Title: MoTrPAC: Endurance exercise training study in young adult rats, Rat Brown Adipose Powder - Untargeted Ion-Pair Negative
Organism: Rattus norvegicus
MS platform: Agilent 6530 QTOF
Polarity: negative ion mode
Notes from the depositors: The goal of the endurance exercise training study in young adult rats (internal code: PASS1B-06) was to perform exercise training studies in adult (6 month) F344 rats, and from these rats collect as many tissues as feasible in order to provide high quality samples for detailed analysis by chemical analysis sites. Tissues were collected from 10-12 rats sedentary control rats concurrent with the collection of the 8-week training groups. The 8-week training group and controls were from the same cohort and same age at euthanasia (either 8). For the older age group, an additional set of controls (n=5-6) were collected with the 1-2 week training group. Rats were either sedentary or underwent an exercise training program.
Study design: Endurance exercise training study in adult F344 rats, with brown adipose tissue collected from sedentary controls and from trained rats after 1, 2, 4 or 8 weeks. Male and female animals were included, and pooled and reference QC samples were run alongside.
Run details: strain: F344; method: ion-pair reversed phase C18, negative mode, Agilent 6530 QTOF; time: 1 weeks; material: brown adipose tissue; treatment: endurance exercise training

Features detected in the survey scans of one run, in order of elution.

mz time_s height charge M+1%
1056.168 914 3.0e3 - -
593.307 914 2.8e3 - -
570.326 914 2.7e3 - -
161.094 914 2.7e3 - -
804.253 914 2.6e3 - -
1141.145 914 2.6e3 - -
398.328 914 2.6e3 - -
730.314 914 2.3e3 - -
568.323 914 2.3e3 - -
563.273 915 1.0e4 1 28
716.257 915 9.1e3 1 32
382.256 915 7.6e3 1 26
801.236 915 7.6e3 1 31
604.363 915 7.3e3 - -
549.321 915 6.8e3 1 38
648.250 915 6.3e3 - -
886.213 915 5.5e3 1 30
458.350 915 5.3e3 1 33
425.259 915 5.1e3 1 41
923.248 915 5.1e3 - -
461.323 915 5.0e3 1 31
971.191 915 4.7e3 - -
713.352 915 4.4e3 - -
733.228 915 4.3e3 - -
673.368 915 3.8e3 1 40
1008.224 915 3.6e3 - -
543.328 915 3.5e3 - -
367.232 915 3.3e3 1 37
719.275 915 3.1e3 - -
818.205 915 3.0e3 - -
461.363 915 2.7e3 - -
692.316 915 2.5e3 1 39
62.987 915 2.2e3 - -
1093.203 915 2.2e3 - -
489.328 915 2.2e3 - -
753.292 916 9.7e3 1 31
585.305 916 8.5e3 - -
687.384 916 8.2e3 1 29
838.271 916 7.4e3 1 39
460.285 916 3.7e3 - -
684.409 916 3.6e3 - -
482.333 916 2.7e3 - -
688.386 916 2.7e3 - -
665.339 916 2.6e3 - -
526.458 916 2.1e3 - -
772.368 916 2.0e3 - -
924.372 917 1.0e4 1 44
622.235 917 6.2e3 - -
707.211 917 5.6e3 - -
973.627 917 5.2e3 1 56
1019.652 917 4.9e3 1 57
469.286 917 3.4e3 - -
792.188 917 3.2e3 - -
1163.648 917 3.1e3 - -
1041.633 917 2.2e3 - -
513.310 917 2.2e3 - -
1078.670 918 8.3e3 1 60
528.313 918 8.0e3 - -
644.318 918 5.0e3 - -
1117.567 918 4.3e3 1 46
359.221 918 4.0e3 - -
362.195 918 3.8e3 - -
515.276 918 2.6e3 - -
1032.590 919 8.2e3 1 55
534.283 919 5.3e3 - -
143.992 919 5.0e3 - -
382.295 919 4.2e3 1 28
820.516 919 3.8e3 1 56
528.474 919 3.2e3 1 49
390.312 919 2.9e3 - -
385.273 919 2.7e3 - -
718.354 919 2.2e3 - -
540.332 920 7.8e3 1 38
1134.657 920 6.2e3 1 52
724.303 920 3.9e3 1 36
721.328 920 3.9e3 - -
807.507 920 3.9e3 1 37
1131.682 920 3.3e3 1 77
530.304 920 3.1e3 - -
409.236 921 9.6e3 - -
309.206 921 8.1e3 1 20
806.501 921 4.3e3 - -
353.215 921 2.5e3 - -
472.233 922 8.1e3 1 29
950.387 922 7.4e3 1 46
1045.667 922 5.9e3 1 63
351.221 922 4.8e3 - -
502.374 922 3.4e3 1 34
904.566 922 2.4e3 - -
594.340 922 2.3e3 - -
494.214 922 2.2e3 - -
281.249 923 1.1e4 1 19
1004.337 923 9.8e3 1 47
982.209 923 8.5e3 1 39
413.292 923 6.7e3 - -
1067.186 923 6.5e3 1 34
572.317 923 6.0e3 1 30
568.347 923 4.8e3 1 51
1152.163 923 4.7e3 - -
484.365 923 3.3e3 - -
1094.646 923 3.2e3 - -
381.247 923 3.2e3 - -
608.357 923 3.1e3 - -
1067.648 923 2.7e3 1 44
487.340 923 2.5e3 - -
405.224 923 2.1e3 - -
161.093 923 2.1e3 - -
1143.580 924 5.1e3 1 58
283.264 924 4.0e3 1 28
704.298 924 2.5e3 - -
680.413 924 2.2e3 - -
818.204 925 1.0e4 1 26
1058.604 925 9.0e3 1 58
541.291 925 5.6e3 1 38
1149.532 925 2.6e3 1 53
363.222 925 2.4e3 - -
1030.353 926 8.8e3 1 46
1084.619 926 7.9e3 1 56
903.182 926 7.5e3 1 27
988.159 926 4.7e3 1 28
979.577 926 4.7e3 1 54
609.355 926 3.9e3 1 53
1064.555 926 2.9e3 1 79
1158.113 926 2.3e3 1 33
506.324 926 2.3e3 - -
1104.684 927 7.8e3 1 60
665.340 927 6.5e3 1 30
662.366 927 5.3e3 1 40
1163.647 927 4.9e3 1 60
1169.598 927 3.8e3 1 62
1189.661 927 3.7e3 1 58
1073.137 927 3.4e3 1 23
613.289 927 3.3e3 1 36
715.371 927 2.3e3 1 52
923.247 928 9.2e3 1 40
729.387 928 8.9e3 1 41
1008.225 928 6.3e3 1 36
1093.202 928 4.8e3 1 42
633.353 928 4.2e3 1 35
435.253 928 2.8e3 - -
774.566 928 2.6e3 - -
338.196 929 6.2e3 - -
335.221 929 5.7e3 1 20
741.809 929 5.4e3 - -
395.249 929 5.1e3 - -
826.786 929 4.3e3 - -
1178.179 929 4.1e3 1 39
231.944 929 3.9e3 - -
911.765 929 3.9e3 - -
996.742 929 3.5e3 - -
572.326 929 2.9e3 - -
1081.719 929 2.8e3 - -
748.549 929 2.1e3 - -
656.831 930 6.3e3 - -
511.305 930 5.7e3 1 31
822.567 930 5.0e3 1 46
848.580 930 3.9e3 - -
457.401 930 2.5e3 1 46
821.434 930 2.3e3 1 75
1094.652 932 8.5e3 1 52
1120.667 932 4.6e3 1 62
439.275 932 3.5e3 1 44
1179.629 932 3.4e3 1 68
313.170 932 2.8e3 - -
1195.165 932 2.4e3 1 35
576.368 932 2.2e3 - -
241.217 933 6.8e3 - -
763.326 933 4.4e3 1 50
766.302 933 4.2e3 1 37
483.302 933 3.3e3 - -
640.349 933 2.4e3 - -
1109.185 934 8.8e3 1 38
1058.592 934 5.0e3 - -
1143.567 934 3.1e3 - -
518.288 934 3.0e3 1 38
521.261 935 9.1e3 1 29
606.239 935 6.4e3 - -
1194.162 935 6.2e3 - -
691.217 935 4.9e3 1 26
743.447 935 4.8e3 1 39
925.542 935 4.2e3 - -
776.194 935 3.7e3 - -
861.171 935 3.0e3 1 28
527.327 935 2.4e3 - -
521.310 935 2.1e3 - -
499.280 935 2.1e3 - -
470.214 936 6.3e3 1 28
485.145 936 5.6e3 1 23
798.566 936 5.2e3 1 40
467.240 936 5.2e3 1 29
782.570 936 4.7e3 1 44
504.310 936 4.4e3 - -
824.590 936 2.1e3 - -
609.352 937 6.3e3 1 35
796.260 937 4.1e3 - -
711.281 937 4.1e3 - -
626.308 937 3.7e3 1 34
881.238 937 3.1e3 - -
606.377 937 3.0e3 - -
132.924 937 2.7e3 - -
482.170 937 2.3e3 - -
623.416 938 1.1e4 1 47
466.296 938 7.4e3 1 34
801.215 938 4.3e3 1 69
737.487 938 3.7e3 1 57
546.284 938 3.0e3 - -
358.297 938 2.9e3 - -
812.588 938 2.4e3 - -
971.172 938 2.3e3 - -
520.313 938 2.3e3 - -
708.396 938 2.2e3 - -
716.238 939 4.8e3 - -
631.259 939 4.5e3 - -
475.245 939 3.9e3 - -
594.343 939 3.7e3 - -
886.193 939 3.2e3 1 90
826.270 940 7.5e3 1 31
656.314 940 7.1e3 1 44
911.247 940 6.2e3 1 27
605.453 940 5.4e3 - -
632.258 940 5.1e3 1 29
741.291 940 4.6e3 1 33
996.224 940 3.1e3 1 51
1081.204 940 3.0e3 1 52
443.240 941 8.2e3 1 24
788.583 941 6.5e3 1 46
547.278 941 6.0e3 1 34
717.233 941 4.2e3 1 33
972.166 941 2.4e3 - -
528.217 941 2.3e3 - -
1166.178 941 2.0e3 1 53
241.217 942 1.1e4 1 18
446.214 942 1.1e4 1 26
299.259 942 1.1e4 - -
461.144 942 9.0e3 1 22
449.189 942 5.9e3 - -
663.459 942 5.3e3 - -
494.300 942 5.2e3 - -
666.432 942 5.0e3 1 48
680.296 942 4.9e3 - -
609.528 942 4.1e3 1 42
774.566 942 3.6e3 1 50
566.102 942 2.8e3 - -
531.191 942 2.7e3 - -
765.275 942 2.6e3 - -
850.252 942 2.6e3 - -
567.343 943 3.9e3 - -
481.124 943 2.6e3 - -
665.095 943 2.1e3 - -
1081.719 944 8.1e3 - -
1166.696 944 7.2e3 - -
416.285 944 2.9e3 - -
1122.997 944 2.8e3 - -
953.042 944 2.6e3 - -
868.064 944 2.5e3 - -
382.131 944 2.2e3 - -
550.334 945 3.2e3 - -
577.310 945 2.3e3 - -
736.057 945 2.1e3 - -
495.139 945 2.0e3 - -
414.226 946 9.2e3 1 24
411.253 946 8.5e3 1 24
544.283 946 4.7e3 - -
384.312 946 4.2e3 1 30
650.265 946 3.8e3 - -
540.367 946 3.6e3 - -
387.286 946 2.8e3 - -
735.243 946 2.4e3 - -
580.117 946 2.2e3 - -
681.486 946 2.1e3 - -
543.341 947 8.7e3 1 39
852.612 947 5.1e3 1 48
565.288 947 4.8e3 - -
450.299 947 3.5e3 - -
496.229 947 2.2e3 - -
1180.194 948 8.2e3 1 41
1108.714 948 6.2e3 1 70
664.384 948 5.0e3 1 27
667.355 948 4.7e3 - -
805.440 948 4.1e3 1 49
706.311 948 2.7e3 - -
1095.217 949 1.1e4 1 36
1193.694 949 3.9e3 1 70
267.233 950 8.3e3 1 27
415.307 950 6.5e3 1 27
495.300 950 2.2e3 - -
1059.361 951 2.9e3 1 49
974.384 952 5.9e3 1 50
390.311 952 3.1e3 - -
1144.336 952 2.3e3 1 61
610.373 953 6.9e3 - -
651.079 953 2.7e3 - -
701.399 953 2.7e3 1 47
578.349 953 2.4e3 1 29
613.338 953 2.1e3 - -
911.764 954 9.8e3 1 9
996.742 954 9.8e3 - -
715.415 954 7.3e3 1 45
316.921 954 5.7e3 - -
611.374 954 5.6e3 1 26
231.944 954 5.2e3 - -
596.355 954 3.3e3 - -
755.445 954 3.0e3 1 40
1038.019 954 2.6e3 - -
695.351 954 2.6e3 - -
877.499 954 2.5e3 1 67
250.145 955 4.8e3 - -
712.439 955 2.3e3 - -
829.266 956 7.1e3 1 40
914.242 956 6.4e3 - -
999.221 956 4.6e3 1 40
1084.198 956 3.4e3 1 43
1169.175 956 3.2e3 - -
994.589 956 2.2e3 - -
821.449 956 2.0e3 1 63
390.227 957 4.9e3 - -
489.355 957 4.3e3 1 45
387.253 957 4.1e3 1 32
571.355 957 3.9e3 - -
1160.131 957 3.9e3 - -
1054.350 957 2.6e3 1 67
205.083 957 2.3e3 - -
390.001 957 2.2e3 - -
905.198 958 9.7e3 1 27
990.178 958 6.7e3 1 40
486.381 958 6.3e3 1 31
970.672 958 6.0e3 1 63
1075.153 958 5.4e3 1 37
983.607 958 4.9e3 1 52
1068.588 958 3.9e3 - -
561.357 958 2.5e3 - -
1173.629 959 7.2e3 1 60
1075.713 959 5.4e3 1 56
647.292 959 4.0e3 - -
828.612 959 3.7e3 1 50
644.318 959 2.9e3 1 53
1097.696 959 2.7e3 1 49
437.267 960 4.5e3 1 29
415.309 960 3.8e3 - -
820.517 960 2.5e3 - -
500.264 960 2.4e3 - -
568.363 961 8.7e3 - -
749.358 961 5.4e3 1 36
835.546 961 4.9e3 1 50
558.331 961 4.8e3 - -
1187.744 961 4.0e3 1 61
789.449 961 2.1e3 1 43
1190.718 962 7.0e3 1 58
752.332 962 4.8e3 1 35
746.383 962 4.2e3 1 38
834.531 962 4.1e3 - -
848.548 962 2.9e3 - -
610.404 962 2.6e3 - -
355.264 963 5.5e3 - -
560.333 963 2.5e3 - -
293.249 963 2.1e3 - -
506.325 965 9.3e3 1 30
863.574 965 8.9e3 1 50
504.218 965 2.5e3 - -
434.170 965 2.4e3 - -
948.555 965 2.2e3 - -
422.214 966 1.0e4 1 25
419.240 966 9.3e3 1 25
615.459 966 5.0e3 1 43
425.188 966 4.8e3 1 24
618.432 966 3.0e3 - -
811.676 966 3.0e3 1 51
1056.818 966 2.9e3 1 69
945.576 966 2.5e3 - -
437.144 967 7.0e3 - -
608.393 967 4.7e3 1 46
549.343 967 3.8e3 1 49
439.140 967 3.7e3 1 27
611.367 968 9.5e3 - -
612.358 968 4.2e3 - -
919.508 968 2.3e3 1 36
1180.194 970 1.1e4 1 33
494.298 970 5.6e3 1 30
464.316 970 3.0e3 - -
528.473 970 2.3e3 - -
559.470 970 2.5e3 - -
854.627 971 4.4e3 1 66
130.944 971 4.4e3 - -
537.489 971 3.2e3 1 54
669.458 971 2.7e3 - -
732.453 971 2.5e3 1 43
448.229 972 1.1e4 1 25
635.502 972 1.1e4 1 40
416.242 972 9.6e3 1 32
413.268 972 6.7e3 1 33
670.462 972 4.1e3 1 47
463.160 973 7.8e3 1 21
445.255 973 7.3e3 1 20
451.205 973 5.3e3 1 20
611.543 973 4.4e3 1 38
667.489 973 4.3e3 1 54
460.186 973 3.1e3 - -
889.586 973 2.9e3 1 61
886.604 973 2.1e3 1 63
771.481 974 3.3e3 1 52
